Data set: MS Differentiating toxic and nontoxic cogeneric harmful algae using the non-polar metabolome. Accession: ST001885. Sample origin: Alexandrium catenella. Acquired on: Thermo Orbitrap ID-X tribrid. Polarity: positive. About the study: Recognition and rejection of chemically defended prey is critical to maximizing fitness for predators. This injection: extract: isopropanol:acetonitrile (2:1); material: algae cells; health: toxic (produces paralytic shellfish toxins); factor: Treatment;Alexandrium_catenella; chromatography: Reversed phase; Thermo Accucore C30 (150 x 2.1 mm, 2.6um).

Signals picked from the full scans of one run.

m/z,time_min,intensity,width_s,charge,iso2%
1410.943,7.49,5.3e5,3,-,-
834.755,7.49,4.3e5,3,-,-
738.661,7.50,2.7e6,6,1,-
819.648,7.50,2.2e6,4,1,-
776.677,7.50,1.9e6,4,1,-
1062.849,7.50,1.4e6,3,1,-
1430.999,7.50,8.2e5,3,1,42
1571.993,7.50,7.7e5,4,1,39
1577.159,7.50,7.6e5,3,1,41
458.420,7.50,5.5e5,5,-,-
1021.805,7.50,4.4e5,3,-,-
734.587,7.51,1.3e6,2,1,-
1407.137,7.51,1.3e6,3,1,54
997.726,7.51,9.4e5,4,1,-
941.800,7.51,5.7e5,3,-,-
717.561,7.51,4.3e5,2,-,-
885.738,7.51,4.0e5,2,-,-
764.677,7.52,1.9e6,4,1,-
937.870,7.52,7.8e5,3,1,-
971.710,7.52,6.6e5,5,1,-
910.750,7.52,4.5e5,3,-,-
976.833,7.53,4.2e6,4,1,26
897.694,7.53,3.6e6,3,1,22
950.817,7.53,3.5e6,4,1,25
871.679,7.53,3.1e6,3,1,18
920.770,7.53,2.1e6,3,1,-
936.766,7.53,2.0e6,3,1,-
836.749,7.53,1.8e6,3,1,43
974.875,7.53,1.6e6,4,1,-
479.392,7.53,1.4e6,7,1,-
923.854,7.53,1.1e6,3,1,-
869.721,7.53,4.9e5,3,-,-
1006.843,7.53,4.5e5,4,-,-
878.724,7.54,3.5e6,3,1,18
921.694,7.54,3.4e6,4,1,23
960.859,7.54,2.9e6,4,1,23
1444.062,7.54,2.2e6,4,1,36
948.801,7.54,8.3e5,4,-,-
895.736,7.54,8.1e5,3,1,-
948.859,7.54,7.8e5,3,1,-
1817.455,7.54,6.6e5,3,1,68
1793.451,7.54,6.0e5,2,-,-
918.812,7.54,5.7e5,5,1,-
937.669,7.54,4.1e5,2,-,-
1470.076,7.54,4.0e5,4,-,-
1000.833,7.55,4.4e6,4,1,29
947.710,7.55,4.3e6,4,1,-
970.786,7.55,3.0e6,4,1,-
818.722,7.55,1.8e6,2,1,25
934.844,7.55,1.7e6,4,1,20
954.755,7.55,1.5e6,5,1,-
1842.463,7.55,1.0e6,3,1,39
896.791,7.55,7.6e5,4,-,-
864.765,7.56,4.4e6,4,1,-
795.648,7.56,4.0e6,4,1,14
1451.402,7.56,1.1e6,4,1,-
927.765,7.56,8.4e5,3,-,-
1868.479,7.56,7.6e5,2,1,-
1290.405,7.56,6.7e5,3,1,91
1044.802,7.56,6.6e5,4,1,-
818.724,7.57,2.5e6,4,1,19
980.770,7.57,2.3e6,4,1,-
1591.175,7.57,9.2e5,6,1,58
1564.354,7.57,8.4e5,3,-,-
1696.359,7.57,4.3e5,4,-,-
1739.413,7.58,1.7e6,4,1,85
1618.321,7.58,1.3e6,3,1,69
1745.372,7.58,5.0e5,5,1,-
1538.184,7.58,4.4e5,3,-,-
1587.351,7.59,1.6e6,3,1,65
1642.321,7.59,1.2e6,3,1,66
846.754,7.59,1.2e6,4,1,-
1611.350,7.59,1.0e6,2,1,-
1046.838,7.59,6.9e5,4,1,-
1713.398,7.59,6.4e5,4,1,-
788.653,7.59,4.6e5,4,-,-
1433.064,7.59,4.0e5,3,-,-
819.648,7.60,2.7e6,4,1,-
1668.337,7.60,2.7e6,3,1,75
1689.397,7.60,2.4e6,4,1,71
752.676,7.60,2.4e6,4,1,-
802.692,7.60,1.6e6,3,1,17
882.755,7.60,1.2e6,3,1,-
898.750,7.60,1.1e6,3,1,-
495.441,7.60,1.1e6,4,-,-
881.734,7.60,1.0e6,3,1,-
1020.822,7.60,8.6e5,4,1,-
822.755,7.60,8.0e5,6,-,-
595.472,7.60,7.4e5,4,-,-
896.770,7.60,2.8e6,5,1,-
828.708,7.60,2.0e6,3,1,-
726.661,7.60,1.3e6,4,1,-
995.790,7.60,1.2e6,2,-,-
861.637,7.60,8.9e5,4,1,-
1694.352,7.60,7.9e5,5,1,-
913.651,7.60,6.6e5,4,1,-
1458.077,7.60,5.8e5,3,1,-
1019.790,7.60,4.8e5,4,-,-
1720.368,7.61,4.9e5,5,1,-
920.761,7.62,2.9e6,4,-,-
